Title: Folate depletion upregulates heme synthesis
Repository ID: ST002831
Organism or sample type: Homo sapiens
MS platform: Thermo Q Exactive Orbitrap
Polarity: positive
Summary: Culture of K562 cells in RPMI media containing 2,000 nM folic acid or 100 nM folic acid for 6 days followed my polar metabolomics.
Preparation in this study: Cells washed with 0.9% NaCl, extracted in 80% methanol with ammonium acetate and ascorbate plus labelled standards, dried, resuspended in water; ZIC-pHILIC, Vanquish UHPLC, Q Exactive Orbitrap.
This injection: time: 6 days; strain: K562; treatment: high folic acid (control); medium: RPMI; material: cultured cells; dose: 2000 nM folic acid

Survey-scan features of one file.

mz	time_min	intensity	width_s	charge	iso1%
430.099	3.44	8.8e5	17	-	-
339.060	3.44	7.3e5	13	-	-
290.092	3.44	6.3e5	9	-	-
330.084	3.44	5.6e5	17	-	-
231.067	3.44	4.9e5	9	-	-
277.016	3.44	4.5e5	17	-	-
220.093	3.44	3.8e5	13	-	-
299.096	3.44	3.5e5	13	-	-
355.114	3.44	3.4e5	9	-	-
435.055	3.44	3.3e5	13	-	-
129.036	3.44	3.2e5	9	-	-
381.087	3.44	3.1e5	11	-	-
358.077	3.44	3.0e5	24	-	-
239.176	3.44	2.4e5	17	-	-
182.045	3.44	2.4e5	26	-	-
295.093	3.44	2.2e5	22	-	-
137.024	3.44	1.7e5	9	-	-
148.061	3.47	1.4e6	13	-	-
190.071	3.47	1.3e6	15	-	-
501.170	3.47	1.3e6	13	-	-
267.050	3.47	1.0e6	15	-	-
381.192	3.47	1.0e6	15	-	-
411.178	3.47	9.5e5	11	-	-
253.139	3.47	8.7e5	15	-	-
418.098	3.47	8.6e5	17	-	-
364.116	3.47	7.1e5	11	-	-
500.174	3.47	6.0e5	15	-	-
511.200	3.47	5.7e5	13	-	-
105.055	3.47	5.6e5	13	-	-
219.098	3.47	4.6e5	39	-	-
463.157	3.47	4.1e5	22	-	-
119.061	3.47	3.8e5	13	-	-
166.098	3.47	3.8e5	15	-	-
171.040	3.47	3.4e5	30	-	-
176.092	3.47	3.3e5	22	-	-
91.039	3.47	3.3e5	11	-	-
229.155	3.47	3.1e5	26	-	-
328.103	3.47	3.1e5	26	-	-
398.147	3.47	3.0e5	13	-	-
184.181	3.47	2.9e5	19	-	-
